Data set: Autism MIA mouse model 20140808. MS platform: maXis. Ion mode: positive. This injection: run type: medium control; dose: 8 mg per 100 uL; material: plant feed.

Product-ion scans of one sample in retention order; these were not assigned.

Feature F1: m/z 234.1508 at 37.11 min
ms2 = [(234.150, 100), (206.121, 57), (134.166, 49), (217.120, 46), (161.091, 42), (190.080, 42), (218.997, 41), (203.145, 40), (232.171, 40), (150.053, 35)]

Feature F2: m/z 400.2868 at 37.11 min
ms2 = [(400.284, 100), (203.124, 32), (217.143, 32), (216.138, 24), (188.104, 23), (214.121, 21), (202.124, 20), (296.213, 20), (384.256, 18), (356.222, 17)]

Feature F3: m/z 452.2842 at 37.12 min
ms2 = [(452.281, 100), (409.187, 28), (349.183, 23), (340.724, 21), (412.129, 20), (413.262, 20), (432.280, 20), (307.181, 19), (333.152, 19), (412.379, 19)]

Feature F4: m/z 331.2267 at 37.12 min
ms2 = [(331.227, 100), (329.242, 28), (141.070, 16), (143.087, 16), (328.280, 16), (203.125, 15), (121.108, 15), (174.131, 13), (275.205, 13), (303.210, 13)]

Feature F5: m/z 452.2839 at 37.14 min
ms2 = [(449.292, 100), (188.038, 76), (285.283, 55), (192.101, 50), (150.046, 49), (332.031, 49), (139.022, 48), (278.156, 47), (428.076, 47), (133.026, 46)]

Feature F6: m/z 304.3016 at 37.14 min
ms2 = [(304.300, 100), (212.241, 47), (289.180, 36), (174.121, 31), (191.179, 29), (220.117, 29), (289.203, 29), (158.977, 28), (265.181, 27), (137.010, 26)]

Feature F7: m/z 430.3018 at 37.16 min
ms2 = [(366.295, 100), (166.051, 66), (430.297, 61), (320.300, 46), (331.227, 38), (136.934, 37), (203.105, 35), (160.080, 34), (367.314, 34), (226.953, 32)]

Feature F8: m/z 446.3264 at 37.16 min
ms2 = [(375.251, 100), (446.327, 88), (376.253, 52), (377.255, 40), (174.055, 23), (430.793, 19), (137.097, 18), (348.232, 18), (202.126, 17), (119.090, 17)]

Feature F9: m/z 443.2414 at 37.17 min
ms2 = [(375.251, 100), (441.280, 19), (376.252, 15), (323.194, 7), (441.359, 7), (209.119, 6), (410.351, 5), (357.133, 5), (440.302, 5), (332.336, 5)]

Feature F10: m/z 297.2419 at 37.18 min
ms2 = [(297.240, 100), (295.186, 35), (295.222, 30), (199.097, 25), (239.201, 23), (269.095, 21), (277.228, 21), (207.170, 20), (121.095, 19), (110.102, 18)]

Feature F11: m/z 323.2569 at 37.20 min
ms2 = [(321.239, 100), (323.257, 53), (280.033, 15), (283.103, 15), (107.087, 14), (263.193, 14), (307.261, 13), (321.182, 13), (300.059, 12), (118.964, 12)]

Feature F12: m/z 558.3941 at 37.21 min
ms2 = [(555.554, 100), (312.297, 68), (271.284, 58), (556.562, 46), (270.277, 44), (133.035, 35), (289.290, 24), (310.172, 24), (555.407, 22), (482.300, 22)]

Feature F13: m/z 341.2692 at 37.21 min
ms2 = [(341.267, 100), (136.122, 27), (264.236, 24), (189.128, 24), (95.084, 23), (272.125, 22), (339.106, 22), (276.149, 21), (240.141, 20), (339.205, 20)]

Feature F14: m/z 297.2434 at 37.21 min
ms2 = [(297.242, 100), (295.230, 92), (245.231, 66), (295.187, 63), (279.234, 54), (212.134, 46), (277.208, 46), (226.944, 42), (263.234, 42), (179.153, 40)]

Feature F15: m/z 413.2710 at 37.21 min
ms2 = [(413.270, 100), (411.291, 84), (345.238, 69), (411.216, 55), (411.268, 54), (162.059, 52), (346.245, 50), (218.086, 50), (343.214, 48), (107.070, 46)]

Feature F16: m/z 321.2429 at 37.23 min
ms2 = [(321.240, 100), (319.223, 46), (217.146, 21), (235.154, 14), (190.122, 11), (189.109, 10), (56.035, 8), (149.100, 8), (216.136, 8), (207.136, 8)]

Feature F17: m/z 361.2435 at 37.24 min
ms2 = [(361.240, 100), (359.232, 62), (359.188, 60), (345.232, 40), (341.205, 39), (273.179, 38), (137.129, 34), (317.173, 34), (323.233, 32), (309.353, 31)]

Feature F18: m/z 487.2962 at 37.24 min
ms2 = [(487.293, 100), (485.345, 57), (428.286, 30), (171.014, 27), (184.073, 27), (313.266, 26), (155.077, 25), (195.129, 25), (173.077, 24), (485.121, 23)]

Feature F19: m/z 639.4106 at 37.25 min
ms2 = [(639.405, 100), (283.265, 27), (637.388, 21), (361.202, 19), (252.103, 18), (367.215, 17), (381.054, 16), (216.140, 15), (120.078, 15), (322.218, 14)]

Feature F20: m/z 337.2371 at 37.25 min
ms2 = [(337.236, 100), (335.217, 87), (335.257, 55), (179.064, 46), (170.021, 43), (172.991, 41), (293.218, 39), (161.129, 38), (318.185, 37), (167.016, 36)]

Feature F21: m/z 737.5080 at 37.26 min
ms2 = [(737.501, 100), (545.362, 24), (331.231, 20), (151.083, 18), (322.179, 18), (321.179, 17), (367.254, 17), (154.019, 17), (375.251, 17), (297.189, 16)]

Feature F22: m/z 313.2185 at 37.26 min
ms2 = [(311.199, 100), (267.213, 54), (189.111, 50), (197.129, 49), (255.077, 46), (143.018, 45), (159.103, 45), (191.179, 44), (298.209, 44), (223.211, 43)]

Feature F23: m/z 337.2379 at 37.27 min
ms2 = [(337.233, 100), (298.208, 29), (335.249, 29), (143.090, 27), (335.180, 25), (335.215, 25), (214.147, 25), (236.074, 24), (105.069, 23), (125.034, 23)]

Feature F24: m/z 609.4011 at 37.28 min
ms2 = [(609.394, 100), (321.176, 17), (226.052, 15), (337.153, 15), (491.296, 14), (237.016, 14), (607.413, 14), (606.414, 13), (461.771, 12), (287.221, 12)]

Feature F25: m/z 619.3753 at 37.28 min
ms2 = [(619.382, 100), (321.182, 88), (345.240, 56), (616.452, 42), (286.854, 38), (617.435, 36), (617.344, 34), (194.249, 33), (321.229, 29), (319.234, 29)]

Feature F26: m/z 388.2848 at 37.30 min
ms2 = [(388.280, 100), (321.181, 47), (386.269, 23), (322.184, 12), (318.129, 10), (126.052, 9), (191.207, 9), (260.069, 9), (317.131, 9), (131.083, 9)]

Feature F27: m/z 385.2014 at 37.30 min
ms2 = [(385.200, 100), (316.130, 88), (108.043, 35), (321.185, 29), (317.123, 25), (329.185, 18), (204.013, 18), (270.284, 18), (383.218, 18), (174.097, 18)]

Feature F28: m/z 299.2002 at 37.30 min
ms2 = [(297.236, 100), (171.107, 86), (103.077, 81), (133.099, 78), (285.008, 78), (267.170, 67), (281.249, 67), (297.193, 67), (202.128, 66), (177.159, 60)]

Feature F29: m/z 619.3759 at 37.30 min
ms2 = [(321.180, 100), (345.237, 98), (619.373, 80), (617.473, 59), (349.174, 55), (616.450, 50), (343.217, 42), (609.103, 41), (232.073, 39), (252.273, 35)]

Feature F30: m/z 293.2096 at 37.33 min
ms2 = [(293.207, 100), (259.194, 23), (291.084, 23), (158.968, 21), (276.166, 20), (291.226, 19), (239.115, 19), (248.127, 18), (255.204, 18), (291.145, 18)]

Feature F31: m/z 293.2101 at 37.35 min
ms2 = [(293.209, 100), (291.195, 29), (291.228, 26), (291.221, 18), (137.082, 16), (224.181, 15), (226.947, 15), (140.987, 14), (113.931, 14), (210.115, 14)]

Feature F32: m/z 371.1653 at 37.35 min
ms2 = [(371.163, 100), (368.420, 46), (329.188, 33), (369.239, 33), (156.188, 32), (158.972, 32), (227.085, 28), (181.099, 28), (222.095, 27), (232.139, 27)]

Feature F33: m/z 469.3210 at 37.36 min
ms2 = [(469.322, 100), (190.981, 51), (323.182, 50), (173.080, 45), (467.102, 44), (265.959, 42), (390.334, 42), (467.199, 42), (181.104, 41), (301.218, 41)]

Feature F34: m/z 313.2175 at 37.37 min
ms2 = [(313.213, 100), (311.201, 16), (161.836, 15), (223.803, 15), (190.130, 13), (311.126, 13), (241.177, 13), (297.241, 13), (261.097, 12), (181.083, 12)]

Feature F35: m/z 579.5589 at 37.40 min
ms2 = [(298.308, 100), (577.373, 70), (307.262, 69), (308.262, 63), (576.385, 57), (577.335, 46), (307.156, 38), (137.132, 35), (407.334, 34), (576.392, 33)]

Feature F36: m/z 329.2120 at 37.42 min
ms2 = [(202.122, 100), (329.210, 65), (174.092, 46), (327.224, 30), (157.072, 23), (110.933, 23), (327.187, 20), (218.144, 19), (173.132, 19), (214.983, 18)]

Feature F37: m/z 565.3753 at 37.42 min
ms2 = [(417.289, 100), (212.007, 89), (273.117, 89), (287.043, 89), (184.078, 83), (496.166, 81), (563.106, 81), (146.113, 80), (491.768, 78), (105.067, 75)]

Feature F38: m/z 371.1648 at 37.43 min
ms2 = [(371.160, 100), (368.421, 63), (163.071, 55), (330.210, 53), (271.161, 51), (369.241, 50), (369.363, 50), (286.174, 49), (282.120, 46), (227.130, 44)]

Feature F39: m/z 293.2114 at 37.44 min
ms2 = [(293.210, 100), (226.952, 34), (127.998, 20), (194.896, 16), (147.115, 15), (99.046, 14), (163.101, 14), (151.107, 14), (255.176, 13), (152.126, 12)]

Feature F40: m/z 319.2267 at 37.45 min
ms2 = [(319.223, 100), (317.211, 54), (264.136, 28), (216.143, 27), (244.133, 26), (284.216, 26), (145.095, 23), (188.110, 22), (98.124, 21), (121.043, 17)]

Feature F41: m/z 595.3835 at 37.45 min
ms2 = [(595.382, 100), (592.359, 39), (509.295, 35), (592.460, 26), (186.104, 25), (475.267, 24), (281.279, 23), (349.179, 23), (155.067, 22), (240.162, 22)]

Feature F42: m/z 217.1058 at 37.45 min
ms2 = [(217.104, 100), (173.105, 59), (125.096, 51), (172.103, 49), (188.120, 48), (187.054, 40), (190.122, 40), (200.934, 40), (202.128, 40), (215.120, 27)]

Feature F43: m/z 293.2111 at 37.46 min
ms2 = [(293.207, 100), (291.230, 39), (259.183, 33), (90.977, 27), (105.071, 25), (84.994, 18), (113.058, 18), (260.201, 16), (258.184, 15), (270.251, 14)]

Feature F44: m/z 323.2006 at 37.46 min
ms2 = [(323.200, 100), (321.244, 73), (321.182, 32), (320.257, 29), (130.063, 26), (241.146, 24), (169.017, 23), (136.113, 22), (306.251, 22), (215.147, 21)]

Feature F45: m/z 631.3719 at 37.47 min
ms2 = [(629.742, 100), (609.412, 94), (527.412, 92), (571.407, 90), (335.228, 82), (540.857, 82), (305.200, 81), (307.265, 77), (289.173, 76), (321.169, 76)]

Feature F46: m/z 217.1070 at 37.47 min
ms2 = [(217.105, 100), (200.928, 39), (199.125, 31), (202.145, 24), (202.125, 24), (107.083, 22), (164.106, 22), (157.100, 21), (188.144, 19), (174.083, 18)]

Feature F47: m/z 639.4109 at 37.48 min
ms2 = [(639.410, 100), (169.112, 27), (574.382, 24), (579.226, 24), (311.198, 23), (458.809, 22), (284.273, 20), (541.667, 19), (516.317, 18), (346.260, 18)]

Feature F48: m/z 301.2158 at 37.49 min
ms2 = [(161.134, 100), (200.106, 94), (237.065, 78), (149.102, 72), (279.228, 72), (216.070, 66), (263.236, 65), (211.111, 62), (132.090, 60), (299.309, 60)]

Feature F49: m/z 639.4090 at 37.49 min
ms2 = [(639.413, 100), (313.213, 38), (636.375, 36), (515.315, 35), (347.980, 33), (574.380, 32), (287.191, 31), (343.262, 30), (215.147, 29), (606.397, 29)]

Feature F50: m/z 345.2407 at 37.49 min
ms2 = [(345.243, 100), (343.222, 70), (120.874, 45), (141.075, 42), (110.098, 38), (325.027, 34), (161.096, 33), (200.117, 33), (280.047, 33), (229.149, 32)]

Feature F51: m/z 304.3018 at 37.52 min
ms2 = [(304.301, 100), (212.241, 55), (184.074, 30), (173.130, 23), (194.788, 18), (203.116, 18), (213.243, 18), (257.194, 18), (286.268, 17), (281.053, 17)]

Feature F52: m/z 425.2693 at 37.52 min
ms2 = [(425.267, 100), (422.287, 40), (423.369, 26), (149.046, 26), (133.048, 24), (357.193, 24), (111.117, 24), (320.856, 23), (121.102, 22), (48.010, 22)]

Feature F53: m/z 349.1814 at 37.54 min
ms2 = [(349.178, 100), (347.255, 49), (199.151, 24), (195.099, 22), (173.135, 21), (207.067, 20), (271.201, 20), (347.216, 20), (347.175, 19), (216.912, 19)]

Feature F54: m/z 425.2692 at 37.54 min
ms2 = [(425.267, 100), (149.043, 22), (403.330, 20), (142.057, 19), (197.110, 18), (262.897, 18), (370.433, 17), (280.916, 17), (185.131, 17), (149.085, 16)]

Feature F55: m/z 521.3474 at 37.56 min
ms2 = [(521.347, 100), (389.343, 41), (133.059, 40), (137.060, 38), (510.314, 28), (519.256, 28), (454.334, 24), (136.111, 23), (518.380, 23), (139.069, 21)]

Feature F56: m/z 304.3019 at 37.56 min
ms2 = [(304.301, 100), (109.101, 27), (171.014, 25), (223.116, 24), (246.201, 24), (155.020, 23), (212.212, 23), (271.240, 20), (285.243, 20), (108.015, 19)]

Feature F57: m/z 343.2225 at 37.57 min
ms2 = [(343.225, 100), (341.200, 93), (341.265, 49), (55.966, 47), (329.799, 45), (275.205, 43), (205.142, 37), (106.908, 35), (302.244, 34), (199.100, 34)]

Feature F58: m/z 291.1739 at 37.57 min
ms2 = [(258.183, 100), (291.174, 70), (259.192, 68), (215.129, 61), (214.121, 39), (200.109, 37), (257.222, 37), (265.048, 35), (232.109, 34), (94.103, 34)]

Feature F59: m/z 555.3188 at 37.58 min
ms2 = [(555.311, 100), (184.071, 55), (552.405, 49), (311.298, 45), (553.397, 40), (552.545, 39), (553.353, 27), (163.003, 23), (448.696, 20), (534.253, 20)]

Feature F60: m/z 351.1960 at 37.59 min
ms2 = [(349.180, 100), (239.155, 23), (287.231, 21), (119.086, 21), (349.280, 21), (313.185, 18), (330.734, 18), (87.877, 17), (125.076, 16), (318.192, 16)]

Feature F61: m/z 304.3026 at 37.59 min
ms2 = [(211.210, 100), (286.254, 82), (286.338, 60), (302.209, 52), (94.059, 50), (150.973, 45), (258.123, 41), (263.151, 41), (285.232, 39), (275.241, 38)]

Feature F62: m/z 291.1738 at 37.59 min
ms2 = [(258.185, 100), (259.190, 51), (228.139, 42), (108.083, 30), (188.106, 30), (198.135, 29), (289.174, 27), (215.137, 26), (278.182, 26), (202.151, 25)]

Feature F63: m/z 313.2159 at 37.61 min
ms2 = [(313.213, 100), (311.210, 16), (176.945, 15), (204.900, 12), (150.153, 12), (280.206, 11), (168.967, 11), (277.052, 11), (311.259, 11), (144.081, 11)]

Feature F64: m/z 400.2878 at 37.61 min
ms2 = [(400.285, 100), (217.154, 67), (385.258, 49), (202.127, 44), (228.143, 42), (203.178, 36), (269.996, 26), (361.877, 26), (175.151, 25), (214.128, 24)]

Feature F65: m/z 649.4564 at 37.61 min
ms2 = [(649.449, 100), (321.239, 22), (647.433, 12), (352.203, 11), (646.350, 11), (148.076, 9), (646.585, 9), (634.329, 9), (175.137, 8), (298.160, 8)]

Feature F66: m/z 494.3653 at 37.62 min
ms2 = [(425.269, 100), (188.108, 93), (234.153, 86), (494.358, 81), (319.233, 72), (426.263, 72), (155.020, 67), (216.139, 66), (429.244, 65), (309.199, 64)]

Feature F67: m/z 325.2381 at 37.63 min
ms2 = [(325.235, 100), (202.124, 13), (323.196, 10), (323.161, 9), (182.096, 6), (293.215, 6), (227.184, 5), (263.225, 5), (146.115, 5), (243.183, 5)]

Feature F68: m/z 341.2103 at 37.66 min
ms2 = [(341.206, 100), (255.067, 50), (219.164, 45), (202.167, 44), (157.102, 40), (143.047, 38), (222.039, 38), (211.159, 37), (187.128, 36), (322.235, 36)]

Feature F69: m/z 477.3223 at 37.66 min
ms2 = [(475.394, 100), (389.341, 87), (137.011, 51), (121.014, 44), (177.018, 44), (153.003, 33), (432.316, 32), (194.033, 27), (310.154, 25), (124.117, 24)]

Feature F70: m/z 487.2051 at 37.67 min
ms2 = [(211.096, 100), (484.348, 91), (485.116, 91), (485.352, 81), (164.961, 69), (163.043, 65), (485.248, 65), (388.113, 62), (398.895, 62), (325.266, 61)]

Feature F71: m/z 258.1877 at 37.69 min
ms2 = [(258.186, 100), (242.153, 38), (256.303, 33), (235.045, 33), (228.141, 31), (256.209, 27), (200.075, 26), (149.046, 26), (135.101, 25), (202.131, 25)]

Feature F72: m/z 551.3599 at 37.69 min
ms2 = [(551.354, 100), (184.076, 22), (270.323, 16), (309.675, 15), (345.040, 15), (270.288, 14), (357.305, 13), (343.217, 13), (292.146, 13), (548.379, 12)]

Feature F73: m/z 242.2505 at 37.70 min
ms2 = [(242.247, 100), (240.205, 26), (158.153, 20), (170.086, 20), (198.096, 20), (157.084, 19), (186.790, 19), (158.093, 19), (122.135, 18), (148.852, 18)]

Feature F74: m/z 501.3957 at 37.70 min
ms2 = [(501.394, 100), (499.369, 50), (499.243, 49), (498.454, 46), (498.303, 38), (118.124, 37), (375.329, 36), (285.242, 33), (79.950, 31), (177.130, 31)]

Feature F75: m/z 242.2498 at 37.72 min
ms2 = [(242.249, 100), (183.090, 23), (185.108, 17), (94.037, 16), (116.107, 15), (106.062, 14), (145.976, 12), (175.100, 12), (113.014, 12), (210.106, 12)]

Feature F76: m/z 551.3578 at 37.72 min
ms2 = [(551.357, 100), (184.081, 28), (270.289, 24), (548.819, 19), (309.280, 18), (326.207, 15), (534.382, 15), (536.379, 15), (285.276, 14), (548.333, 14)]

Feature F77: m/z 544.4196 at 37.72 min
ms2 = [(544.417, 100), (234.165, 27), (542.579, 27), (228.111, 26), (541.379, 26), (149.044, 25), (526.133, 24), (298.274, 24), (464.322, 23), (487.267, 23)]

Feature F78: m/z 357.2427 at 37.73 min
ms2 = [(357.242, 100), (354.316, 42), (257.874, 33), (285.135, 31), (355.277, 30), (299.195, 30), (218.168, 29), (309.262, 28), (325.016, 28), (96.089, 28)]

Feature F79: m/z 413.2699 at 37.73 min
ms2 = [(413.266, 100), (411.258, 10), (282.889, 8), (345.191, 8), (133.104, 8), (143.118, 8), (334.376, 7), (228.138, 7), (411.096, 7), (233.171, 7)]

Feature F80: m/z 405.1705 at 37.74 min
ms2 = [(403.285, 100), (105.036, 58), (325.830, 42), (398.344, 41), (139.001, 40), (124.053, 38), (389.282, 37), (165.094, 35), (294.248, 35), (267.216, 34)]

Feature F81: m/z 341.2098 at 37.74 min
ms2 = [(341.207, 100), (324.288, 26), (326.300, 23), (280.266, 22), (297.179, 22), (148.120, 21), (279.152, 21), (110.061, 20), (182.155, 20), (302.099, 20)]

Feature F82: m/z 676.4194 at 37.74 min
ms2 = [(676.412, 100), (673.405, 24), (674.439, 19), (306.195, 17), (158.106, 16), (449.206, 15), (376.320, 15), (264.168, 14), (371.183, 14), (448.861, 14)]

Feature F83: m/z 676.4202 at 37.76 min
ms2 = [(676.415, 100), (563.359, 9), (673.461, 8), (226.947, 7), (287.150, 7), (418.004, 7), (371.225, 7), (378.662, 7), (208.144, 7), (247.157, 7)]

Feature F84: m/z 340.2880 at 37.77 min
ms2 = [(340.286, 100), (92.046, 34), (114.133, 33), (296.203, 33), (227.973, 31), (279.251, 31), (167.170, 31), (320.293, 29), (299.281, 29), (111.054, 27)]

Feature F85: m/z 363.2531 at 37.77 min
ms2 = [(361.238, 100), (158.965, 25), (363.250, 25), (301.216, 23), (235.112, 19), (361.151, 19), (47.900, 18), (226.950, 17), (90.059, 16), (361.284, 15)]

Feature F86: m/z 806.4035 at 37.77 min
ms2 = [(806.399, 100), (184.073, 39), (185.075, 37), (804.591, 33), (646.323, 22), (186.123, 20), (142.092, 20), (645.337, 19), (384.182, 19), (125.003, 18)]

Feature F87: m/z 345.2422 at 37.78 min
ms2 = [(345.241, 100), (343.220, 51), (121.066, 18), (106.052, 16), (100.883, 16), (165.066, 16), (179.087, 14), (329.207, 14), (304.229, 13), (327.311, 13)]

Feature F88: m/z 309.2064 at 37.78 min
ms2 = [(309.203, 100), (78.080, 20), (267.161, 18), (254.074, 14), (204.087, 13), (284.025, 12), (239.121, 12), (307.224, 12), (160.982, 11), (307.157, 11)]

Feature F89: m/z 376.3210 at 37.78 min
ms2 = [(376.319, 100), (374.300, 23), (150.065, 12), (111.060, 11), (226.950, 11), (310.207, 11), (327.178, 11), (343.840, 11), (374.341, 11), (279.188, 10)]

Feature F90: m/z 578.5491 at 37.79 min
ms2 = [(199.007, 100), (576.373, 100), (184.074, 97), (578.558, 93), (469.983, 88), (576.270, 88), (444.894, 86), (112.071, 84), (298.308, 84), (400.272, 84)]

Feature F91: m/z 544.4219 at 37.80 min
ms2 = [(544.420, 100), (343.218, 31), (137.060, 28), (415.358, 26), (459.167, 17), (542.560, 17), (298.299, 16), (234.144, 16), (242.247, 16), (279.205, 16)]

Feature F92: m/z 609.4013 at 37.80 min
ms2 = [(609.395, 100), (607.428, 20), (606.432, 17), (605.433, 16), (605.893, 11), (343.232, 10), (238.148, 9), (362.858, 8), (155.065, 8), (206.132, 8)]

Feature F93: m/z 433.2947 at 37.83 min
ms2 = [(433.296, 100), (218.155, 27), (419.271, 27), (430.240, 27), (431.250, 20), (129.988, 12), (178.126, 12), (146.118, 12), (431.284, 12), (340.882, 11)]

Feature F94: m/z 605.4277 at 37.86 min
ms2 = [(605.424, 100), (603.419, 8), (603.528, 8), (313.217, 7), (603.343, 7), (549.254, 6), (517.366, 6), (486.138, 5), (581.829, 5), (573.416, 5)]

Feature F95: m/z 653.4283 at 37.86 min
ms2 = [(653.423, 100), (650.450, 19), (343.218, 9), (397.273, 8), (260.917, 8), (185.085, 8), (467.783, 8), (200.100, 7), (447.329, 7), (519.281, 7)]

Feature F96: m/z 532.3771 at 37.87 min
ms2 = [(425.265, 100), (426.271, 85), (235.134, 64), (129.988, 63), (532.375, 63), (234.034, 50), (125.885, 49), (166.092, 46), (336.095, 43), (395.211, 42)]

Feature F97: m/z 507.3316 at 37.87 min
ms2 = [(507.330, 100), (441.241, 13), (333.246, 12), (465.307, 12), (102.142, 12), (335.203, 12), (211.114, 11), (223.119, 11), (243.123, 11), (166.061, 10)]

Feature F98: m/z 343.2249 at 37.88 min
ms2 = [(343.220, 100), (341.262, 31), (312.176, 14), (190.081, 13), (205.125, 13), (168.030, 12), (295.211, 12), (327.228, 9), (341.201, 9), (228.135, 9)]

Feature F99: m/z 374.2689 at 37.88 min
ms2 = [(374.268, 100), (110.067, 16), (146.098, 14), (303.223, 14), (332.876, 14), (343.413, 13), (92.048, 12), (251.052, 11), (285.253, 11), (287.913, 10)]

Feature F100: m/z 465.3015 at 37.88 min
ms2 = [(463.305, 100), (171.050, 37), (125.111, 36), (253.187, 35), (462.457, 34), (176.002, 32), (463.370, 32), (359.237, 31), (315.226, 30), (449.286, 28)]
